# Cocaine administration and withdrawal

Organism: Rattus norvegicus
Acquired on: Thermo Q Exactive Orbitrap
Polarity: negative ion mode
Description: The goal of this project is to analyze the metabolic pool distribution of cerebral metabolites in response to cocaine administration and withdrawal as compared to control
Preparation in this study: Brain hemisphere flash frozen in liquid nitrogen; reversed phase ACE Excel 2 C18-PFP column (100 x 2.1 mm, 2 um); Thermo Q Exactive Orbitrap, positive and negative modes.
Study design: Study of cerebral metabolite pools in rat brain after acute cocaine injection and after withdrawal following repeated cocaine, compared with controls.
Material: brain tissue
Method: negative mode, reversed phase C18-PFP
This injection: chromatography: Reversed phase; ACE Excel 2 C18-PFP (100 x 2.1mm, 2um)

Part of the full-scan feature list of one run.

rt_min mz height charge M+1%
6.13 907.4 1.3e4 - -
6.13 999.0 1.0e4 - -
6.13 772.6 6.6e3 - -
6.13 985.9 6.6e3 - -
6.14 914.4 2.7e4 - -
6.14 172.9 1.7e4 - -
6.14 393.2 1.7e4 - -
6.14 800.1 1.7e4 - -
6.14 537.6 1.7e4 1 44
6.14 685.4 9.4e3 - -
6.14 311.4 8.0e3 - -
6.14 839.5 7.5e3 - -
6.14 732.5 6.7e3 - -
6.14 353.3 6.2e3 - -
6.14 817.8 6.0e3 - -
6.14 958.5 3.4e4 - -
6.14 947.0 3.0e4 - -
6.14 937.1 2.5e4 1 85
6.14 916.3 2.3e4 - -
6.14 761.7 2.0e4 1 37
6.14 898.6 1.8e4 - -
6.14 988.6 1.3e4 - -
6.14 872.4 1.3e4 - -
6.14 884.3 1.2e4 - -
6.14 651.4 9.2e3 - -
6.14 667.4 9.2e3 - -
6.14 784.7 7.0e3 - -
6.14 934.2 6.7e3 - -
6.14 710.4 6.3e3 - -
6.14 691.9 6.2e3 - -
6.14 700.6 6.0e3 - -
6.15 860.6 3.1e4 - -
6.15 912.5 2.6e4 - -
6.15 810.0 2.4e4 - -
6.15 989.2 2.2e4 - -
6.15 805.5 2.2e4 1 71
6.15 850.4 2.2e4 - -
6.15 738.5 2.0e4 1 54
6.15 422.7 1.8e4 1 45
6.15 632.9 1.8e4 - -
